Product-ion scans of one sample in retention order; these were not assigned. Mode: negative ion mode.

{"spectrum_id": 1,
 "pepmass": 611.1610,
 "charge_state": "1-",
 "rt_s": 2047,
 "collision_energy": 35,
 "ions": [[491.152, 100], [371.105, 59], [401.077, 45], [473.201, 18], [431.251, 17], [593.292, 14], [503.208, 12], [449.228, 9], [521.197, 9], [329.046, 5], [209.021, 3], [239.108, 3], [269.186, 3], [575.119, 2], [383.117, 2], [311.271, 2], [413.313, 2], [565.243, 2], [485.228, 2], [341.172, 2], [359.296, 1], [491.781, 1], [517.154, 1], [533.358, 1]]}

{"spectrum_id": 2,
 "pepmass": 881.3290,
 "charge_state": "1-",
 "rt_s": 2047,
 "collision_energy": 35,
 "ions": [[306.346, 100], [836.728, 91], [724.459, 81], [549.286, 54], [541.211, 46], [773.487, 43], [445.009, 33], [766.778, 32], [704.279, 25], [529.060, 23], [736.455, 15], [821.390, 14]]}

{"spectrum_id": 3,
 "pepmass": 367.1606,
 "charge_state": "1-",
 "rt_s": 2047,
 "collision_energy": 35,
 "ions": [[236.157, 100], [235.079, 82], [161.025, 10], [161.994, 5], [233.164, 2], [158.971, 2], [294.196, 2], [112.953, 2], [293.271, 1]]}

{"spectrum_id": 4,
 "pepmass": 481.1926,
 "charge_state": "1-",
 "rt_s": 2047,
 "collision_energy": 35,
 "ions": [[364.276, 100], [409.260, 79], [463.234, 58], [363.350, 56], [349.313, 50], [462.228, 43], [421.274, 40], [437.331, 24], [174.891, 17], [391.271, 17], [435.201, 15], [365.405, 14], [410.376, 13], [305.247, 13], [319.377, 11], [293.106, 7], [173.122, 7], [201.991, 7], [331.269, 7], [336.806, 7], [244.996, 6], [436.235, 6], [201.130, 6], [418.714, 5], [218.006, 5], [283.107, 5], [348.319, 5], [185.231, 4], [405.479, 4], [385.654, 4], [235.181, 4], [157.034, 3], [375.369, 3], [360.379, 3], [191.083, 3], [164.035, 3]]}

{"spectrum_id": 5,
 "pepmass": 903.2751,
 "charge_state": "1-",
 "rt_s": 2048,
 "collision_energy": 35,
 "ions": [[445.222, 100], [446.263, 21], [885.342, 3], [457.329, 2], [886.276, 1]]}

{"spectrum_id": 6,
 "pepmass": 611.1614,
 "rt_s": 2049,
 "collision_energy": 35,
 "ions": [[491.108, 100], [371.087, 56], [401.185, 48], [593.204, 23], [473.269, 19], [431.218, 17], [449.293, 12], [503.270, 11], [521.234, 11], [329.133, 8], [209.000, 5], [383.188, 4], [269.136, 4], [239.124, 4], [575.178, 3], [413.191, 3], [359.131, 2], [565.227, 2], [311.079, 2], [485.183, 2], [397.321, 1], [277.046, 1]]}

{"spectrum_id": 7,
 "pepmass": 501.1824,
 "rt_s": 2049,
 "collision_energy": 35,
 "ions": [[190.944, 100], [368.397, 81], [395.399, 80], [191.984, 69], [357.340, 64], [337.136, 63], [369.387, 45], [417.082, 38], [354.988, 37], [341.177, 27], [429.168, 26], [297.250, 25], [469.361, 25], [210.764, 24], [384.138, 19], [177.027, 18], [339.169, 16], [441.135, 16], [195.076, 15], [384.928, 15], [455.722, 12], [304.830, 9], [333.336, 9], [401.180, 8]]}

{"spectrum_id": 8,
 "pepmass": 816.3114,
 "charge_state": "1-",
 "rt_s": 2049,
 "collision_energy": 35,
 "ions": [[445.240, 100], [653.857, 82], [609.279, 80], [771.706, 69], [797.497, 57], [507.342, 52], [779.246, 51], [763.965, 47], [798.450, 45], [546.175, 38], [447.237, 35], [730.350, 35], [772.566, 29], [639.526, 22], [471.276, 22], [640.563, 22], [370.269, 20], [482.249, 16], [756.580, 14], [728.220, 13], [579.230, 13], [499.196, 12], [727.575, 11], [480.187, 11], [491.861, 10], [365.119, 10], [521.289, 8], [726.297, 5]]}

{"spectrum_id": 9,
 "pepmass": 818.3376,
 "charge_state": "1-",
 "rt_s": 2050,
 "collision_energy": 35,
 "ions": [[774.234, 100], [686.520, 78], [800.336, 44], [631.218, 40], [644.100, 34], [732.105, 29], [273.156, 23], [449.086, 22], [745.132, 21], [672.352, 18], [769.463, 18], [641.202, 15], [329.361, 15], [307.097, 14], [656.350, 14], [475.110, 13], [626.128, 9], [468.151, 7], [717.465, 7], [496.375, 7], [635.295, 6], [657.492, 6], [643.411, 5], [532.419, 4], [549.499, 3]]}

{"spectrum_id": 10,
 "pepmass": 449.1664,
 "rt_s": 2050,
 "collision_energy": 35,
 "ions": [[405.178, 100], [403.304, 62], [430.194, 3], [269.298, 3], [402.164, 3], [417.127, 3], [287.342, 3], [431.268, 2], [329.203, 2], [246.947, 1], [160.961, 1], [421.325, 1]]}

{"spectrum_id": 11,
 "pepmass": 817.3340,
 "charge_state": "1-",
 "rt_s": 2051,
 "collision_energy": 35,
 "ions": [[774.504, 100], [686.403, 71], [800.420, 67], [770.259, 44], [311.283, 28], [782.619, 26], [684.322, 25], [648.059, 22], [369.331, 21], [372.292, 18], [445.458, 17], [642.506, 17], [799.547, 15], [731.997, 14], [449.098, 13], [359.272, 12], [631.442, 12], [618.715, 11], [633.905, 10], [450.037, 10], [728.301, 10], [273.147, 9], [473.187, 9], [771.796, 8], [655.361, 7]]}

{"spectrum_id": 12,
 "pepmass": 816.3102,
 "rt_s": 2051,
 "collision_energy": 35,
 "ions": [[639.384, 100], [775.114, 98], [730.227, 97], [798.400, 87], [696.454, 82], [631.218, 72], [672.613, 63], [662.755, 61], [797.464, 53], [408.257, 48], [779.476, 42], [694.143, 41], [642.571, 41], [403.361, 36], [685.476, 35], [773.240, 34], [448.225, 28], [551.299, 26], [398.114, 26], [381.414, 25], [610.119, 24], [622.282, 19], [744.663, 17], [372.335, 17], [647.281, 15], [640.264, 14], [666.312, 14], [546.321, 11], [700.426, 9]]}

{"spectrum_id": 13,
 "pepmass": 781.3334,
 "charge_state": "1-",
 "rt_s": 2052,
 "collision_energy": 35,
 "ions": [[650.404, 100], [720.107, 28], [764.641, 27], [476.182, 25], [488.594, 23], [606.496, 19], [272.261, 18], [694.321, 15], [602.499, 15], [633.555, 11], [750.568, 10], [413.891, 10], [598.443, 9], [634.207, 8], [684.930, 7], [652.445, 6], [661.760, 6], [292.883, 6], [430.266, 4], [258.893, 4]]}

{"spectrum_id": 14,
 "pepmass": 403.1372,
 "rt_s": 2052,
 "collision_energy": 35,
 "ions": [[367.210, 100], [359.372, 2]]}

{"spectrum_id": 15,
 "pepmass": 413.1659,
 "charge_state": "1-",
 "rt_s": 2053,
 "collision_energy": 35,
 "ions": [[367.221, 100]]}

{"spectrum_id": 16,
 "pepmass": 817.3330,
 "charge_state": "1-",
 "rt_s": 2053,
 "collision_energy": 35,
 "ions": [[769.064, 100], [798.306, 46], [479.578, 33], [477.400, 30], [371.307, 25], [411.148, 22], [573.489, 21], [650.467, 20], [769.729, 20], [726.185, 20], [307.010, 20], [773.465, 20], [799.456, 14], [496.652, 12], [405.787, 11], [449.158, 11], [239.233, 11], [311.361, 10], [655.462, 9], [391.285, 9], [529.161, 8], [478.318, 8], [631.257, 8], [446.129, 8], [755.468, 8], [592.647, 7], [364.097, 6], [669.175, 6], [751.755, 6], [543.538, 5], [417.168, 5], [596.492, 5], [545.277, 4], [745.258, 3], [448.535, 3]]}

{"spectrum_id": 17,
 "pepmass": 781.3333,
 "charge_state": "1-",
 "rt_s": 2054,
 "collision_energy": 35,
 "ions": [[650.246, 100], [720.272, 36], [762.575, 33], [620.122, 29], [598.380, 18], [458.259, 17], [677.701, 16], [540.698, 15], [572.410, 14], [648.793, 14], [674.361, 13], [340.361, 12], [488.119, 11], [652.791, 11], [533.162, 10], [608.526, 10], [607.625, 9], [582.443, 8], [414.094, 8], [529.185, 8], [634.629, 7], [486.458, 7], [217.786, 7], [590.356, 6], [624.122, 5], [651.670, 5], [738.407, 5], [765.202, 4], [396.429, 3], [535.215, 3], [764.278, 3], [725.142, 3], [632.448, 2]]}

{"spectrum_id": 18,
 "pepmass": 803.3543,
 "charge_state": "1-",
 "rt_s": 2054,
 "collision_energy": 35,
 "ions": [[760.294, 100], [367.179, 55], [557.452, 43], [435.423, 28], [786.004, 22], [331.267, 21], [391.153, 20], [346.260, 20], [627.575, 19], [286.321, 16], [501.144, 13], [515.828, 12], [499.465, 12], [730.661, 12], [473.267, 11], [534.217, 11], [446.185, 10], [709.579, 10], [569.440, 10], [656.035, 10], [718.320, 9], [436.490, 9], [672.382, 8], [700.216, 8]]}

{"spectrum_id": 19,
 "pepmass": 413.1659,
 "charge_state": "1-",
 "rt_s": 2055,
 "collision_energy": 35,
 "ions": [[367.237, 100]]}

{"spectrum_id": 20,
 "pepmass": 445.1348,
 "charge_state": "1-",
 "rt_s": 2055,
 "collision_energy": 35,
 "ions": [[427.306, 100], [269.116, 68], [385.245, 64], [174.982, 59], [160.858, 55], [156.980, 25], [308.992, 11], [383.263, 11], [409.266, 8], [327.157, 8], [251.234, 8], [159.193, 6], [328.333, 6], [337.087, 6], [231.254, 4], [365.213, 4], [386.095, 4], [319.104, 3], [169.101, 3], [193.074, 3], [401.258, 2], [368.750, 2], [399.367, 2], [366.895, 2], [137.126, 2], [203.048, 2], [142.990, 1], [311.333, 1]]}

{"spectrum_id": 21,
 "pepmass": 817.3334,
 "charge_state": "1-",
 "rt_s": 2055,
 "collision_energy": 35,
 "ions": [[311.137, 100], [799.941, 42], [695.219, 36], [799.148, 36], [773.457, 33], [755.939, 31], [279.324, 29], [446.290, 24], [696.360, 24], [449.141, 23], [697.497, 21], [451.077, 20], [772.655, 17], [729.231, 17], [555.394, 16], [639.187, 15], [361.017, 14], [296.283, 14], [781.357, 13], [769.542, 13], [655.486, 12], [384.105, 12], [310.346, 12], [660.132, 12], [329.142, 11], [686.409, 9], [567.462, 9], [563.209, 8], [685.441, 8], [539.419, 8], [409.240, 7], [691.393, 6], [247.222, 6], [593.628, 4], [545.227, 3]]}

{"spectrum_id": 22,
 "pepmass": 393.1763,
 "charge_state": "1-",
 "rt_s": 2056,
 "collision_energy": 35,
 "ions": [[347.149, 100], [179.006, 75], [375.304, 17], [357.420, 12], [161.123, 10], [277.172, 7], [349.238, 6], [345.339, 6], [305.326, 5], [119.062, 5], [231.054, 4], [130.875, 4], [195.200, 3], [237.786, 2], [120.869, 1], [243.226, 1], [301.177, 1], [187.094, 1]]}

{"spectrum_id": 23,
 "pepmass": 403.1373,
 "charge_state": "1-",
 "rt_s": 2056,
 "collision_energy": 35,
 "ions": [[367.281, 100], [241.201, 2], [283.053, 1]]}

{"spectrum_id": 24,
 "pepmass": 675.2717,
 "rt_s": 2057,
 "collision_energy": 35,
 "ions": [[517.143, 100], [480.535, 78], [585.035, 65], [338.020, 60], [351.389, 57], [615.293, 51], [446.243, 45], [411.359, 40], [499.379, 28], [538.821, 27], [656.543, 22], [255.871, 17]]}

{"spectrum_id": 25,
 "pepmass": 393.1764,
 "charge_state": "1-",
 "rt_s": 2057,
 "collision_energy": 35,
 "ions": [[347.178, 100], [179.010, 83], [160.982, 9], [143.025, 9], [375.177, 5], [277.132, 4], [118.984, 4], [130.986, 3], [315.193, 2], [148.871, 1]]}

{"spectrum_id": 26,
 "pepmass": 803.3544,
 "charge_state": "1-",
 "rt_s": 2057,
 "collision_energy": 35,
 "ions": [[759.557, 100], [466.503, 59], [760.392, 54], [767.642, 52], [391.339, 51], [436.254, 50], [716.227, 48], [768.644, 41], [738.142, 39], [623.976, 37], [389.865, 23], [367.255, 16], [672.498, 14], [492.155, 12], [624.634, 11], [442.460, 8], [392.022, 7]]}

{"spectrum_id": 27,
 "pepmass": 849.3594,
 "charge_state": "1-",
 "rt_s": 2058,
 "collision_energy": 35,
 "ions": [[813.342, 100], [445.043, 77], [686.451, 74], [816.355, 66], [481.394, 66], [455.206, 63], [763.230, 50], [519.393, 46], [671.786, 41], [391.196, 40], [645.549, 40], [735.054, 40], [805.571, 39], [431.283, 39], [446.166, 38], [468.360, 35], [518.474, 32], [656.471, 29], [720.241, 28], [804.208, 27], [789.492, 25], [673.552, 24], [787.590, 23], [830.542, 23], [761.143, 20], [831.442, 20], [828.516, 19], [785.046, 17], [501.270, 17], [769.444, 16], [629.152, 15], [461.557, 14], [377.464, 14], [747.262, 14], [451.102, 13], [499.127, 13]]}

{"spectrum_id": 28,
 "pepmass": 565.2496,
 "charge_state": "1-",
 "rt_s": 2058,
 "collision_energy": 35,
 "ions": [[547.445, 100], [433.121, 61], [389.316, 46], [323.000, 22], [427.435, 20], [505.369, 18], [198.866, 13], [185.854, 11], [329.266, 11], [347.266, 10], [521.312, 10], [331.333, 9], [447.362, 9], [519.461, 9], [179.091, 8], [176.160, 8], [343.419, 6], [409.180, 4], [529.806, 4]]}

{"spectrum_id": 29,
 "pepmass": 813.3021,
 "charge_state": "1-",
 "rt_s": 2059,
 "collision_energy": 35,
 "ions": [[445.362, 100], [697.561, 5], [768.234, 4], [803.619, 3], [795.522, 3], [774.088, 3], [549.495, 3], [488.048, 3], [482.472, 2], [517.427, 2], [680.092, 2], [681.230, 1], [529.167, 1], [793.474, 1], [609.248, 1], [470.300, 1], [780.395, 1], [377.326, 1], [539.341, 1], [769.053, 1], [633.435, 1]]}

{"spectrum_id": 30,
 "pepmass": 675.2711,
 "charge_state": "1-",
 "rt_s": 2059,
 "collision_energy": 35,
 "ions": [[601.375, 100], [494.027, 87], [495.561, 72], [641.462, 38], [603.228, 29], [558.889, 29], [454.153, 22], [359.143, 22], [492.167, 19]]}

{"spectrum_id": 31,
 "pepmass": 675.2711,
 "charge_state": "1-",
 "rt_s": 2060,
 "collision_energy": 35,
 "ions": [[544.387, 100], [603.325, 17], [632.700, 17], [540.278, 11], [523.511, 7], [413.085, 7], [519.045, 7], [434.277, 6], [545.050, 5], [264.093, 4], [511.568, 3], [385.323, 3]]}

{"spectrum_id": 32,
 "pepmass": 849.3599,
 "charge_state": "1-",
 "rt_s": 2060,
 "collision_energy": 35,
 "ions": [[403.160, 100], [445.161, 89], [831.156, 82], [805.349, 80], [763.239, 75], [507.381, 67], [480.841, 58], [819.564, 49], [567.314, 49], [549.261, 47], [685.101, 45], [732.476, 41], [788.723, 41], [541.612, 39], [759.827, 39], [417.094, 39], [535.158, 37], [276.114, 34], [686.677, 27], [830.439, 27], [729.605, 26], [433.493, 26], [519.111, 22], [589.634, 20], [451.289, 20], [645.546, 20], [514.157, 19], [321.059, 18], [339.304, 17], [343.128, 17], [741.383, 16], [718.328, 16], [662.985, 15], [447.288, 14], [481.445, 14], [672.250, 13]]}

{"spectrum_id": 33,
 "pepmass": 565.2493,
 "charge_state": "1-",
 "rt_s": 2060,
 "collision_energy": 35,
 "ions": [[547.427, 100], [505.164, 35], [357.125, 27], [485.361, 23], [477.449, 17], [389.095, 17], [269.270, 15], [271.168, 13], [521.244, 13], [435.139, 12], [479.128, 12], [481.438, 10], [323.246, 8], [195.192, 7], [519.248, 7], [506.291, 6], [290.283, 6], [405.471, 6], [347.244, 6], [387.039, 6], [445.347, 5], [467.391, 5], [486.794, 5], [287.088, 4], [329.323, 4], [408.975, 4], [503.315, 3], [561.451, 2], [221.092, 2]]}

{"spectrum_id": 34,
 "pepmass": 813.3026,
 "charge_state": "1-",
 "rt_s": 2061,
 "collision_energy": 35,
 "ions": [[445.225, 100], [795.590, 8], [769.446, 6], [794.890, 5], [727.608, 5], [651.156, 4], [663.820, 3], [603.050, 3], [441.421, 2], [714.313, 2], [681.588, 2], [307.260, 2], [768.514, 2], [549.325, 2], [363.186, 2], [337.897, 2], [453.201, 2], [510.997, 2], [711.655, 2], [580.759, 2], [677.285, 1], [555.157, 1], [526.782, 1], [308.283, 1], [717.382, 1], [632.338, 1], [767.639, 1], [427.380, 1], [592.328, 1]]}

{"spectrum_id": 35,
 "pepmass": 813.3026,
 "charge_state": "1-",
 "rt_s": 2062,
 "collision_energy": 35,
 "ions": [[729.307, 100], [681.295, 98], [795.487, 76], [770.321, 71], [804.786, 69], [748.473, 52], [792.373, 46], [796.561, 46], [768.274, 43], [691.190, 41], [766.379, 39], [728.420, 38], [727.389, 30], [537.177, 28], [652.193, 24], [660.032, 24], [603.287, 24], [793.438, 23], [359.936, 22], [561.422, 20], [749.784, 19], [469.318, 18], [388.179, 18], [636.534, 16], [794.260, 15], [657.243, 13], [587.151, 13], [634.279, 11], [645.119, 11], [674.337, 9], [692.867, 4]]}

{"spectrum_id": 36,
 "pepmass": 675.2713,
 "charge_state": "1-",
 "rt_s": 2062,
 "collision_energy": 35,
 "ions": [[544.270, 100], [658.313, 25], [659.418, 15], [545.364, 14], [515.353, 12], [586.358, 8], [640.651, 7], [399.260, 6], [433.211, 5], [614.491, 4], [511.414, 4], [443.368, 4], [490.470, 4], [513.896, 4], [516.071, 3], [367.354, 3], [308.346, 3], [634.459, 3], [632.375, 3], [617.501, 3], [445.409, 2], [623.447, 2], [441.146, 2], [425.202, 2], [557.899, 1], [570.204, 1]]}

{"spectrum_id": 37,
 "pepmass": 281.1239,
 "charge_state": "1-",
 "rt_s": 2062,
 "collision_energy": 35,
 "ions": [[237.049, 100], [263.067, 38], [235.095, 37], [253.309, 23], [96.899, 18], [152.887, 16], [155.007, 7], [195.008, 5]]}

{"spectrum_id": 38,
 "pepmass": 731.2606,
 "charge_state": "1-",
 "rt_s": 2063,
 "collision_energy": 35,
 "ions": [[685.245, 100], [687.362, 83], [445.334, 54], [645.248, 41], [713.349, 33], [609.261, 31], [507.493, 27], [495.207, 25], [367.006, 25], [709.991, 21], [559.101, 18], [318.971, 18], [669.361, 17], [694.768, 17], [699.617, 16], [639.197, 15], [711.406, 15], [459.191, 14], [657.498, 14], [569.457, 13], [566.971, 11], [368.257, 11], [511.960, 11], [307.108, 10], [489.027, 10], [448.998, 10], [400.755, 9], [393.275, 9], [285.257, 8], [641.556, 8], [643.359, 8], [697.876, 7], [589.394, 7], [595.711, 7], [345.076, 7], [611.665, 6]]}

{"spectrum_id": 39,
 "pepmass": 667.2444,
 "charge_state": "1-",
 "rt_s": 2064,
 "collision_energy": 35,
 "ions": [[649.506, 100], [299.124, 74], [505.324, 37], [623.061, 36], [523.383, 34], [648.375, 19], [343.161, 18], [577.141, 17], [491.531, 15], [192.964, 14], [407.399, 13], [572.868, 11], [267.066, 11], [634.939, 11], [631.370, 10], [388.105, 10], [607.133, 9], [389.298, 7], [535.235, 6], [581.194, 5], [623.689, 3]]}

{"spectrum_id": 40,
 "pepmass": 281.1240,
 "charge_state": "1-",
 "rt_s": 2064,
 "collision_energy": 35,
 "ions": [[262.986, 100], [221.166, 70], [199.240, 67], [146.953, 57], [264.942, 45], [237.116, 41], [155.103, 20], [153.175, 14], [137.071, 13], [207.033, 11]]}

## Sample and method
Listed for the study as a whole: Petroselinum crispum, blank sample
Mass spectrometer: LTQ-FT (Thermo Fisher Scientific)
This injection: treatment: cultivation shelf grown; cultivar: Paramount; organism: Petroselinum crispum; tissue: shoot
Project: LC-MS analysis of parsley
Accession: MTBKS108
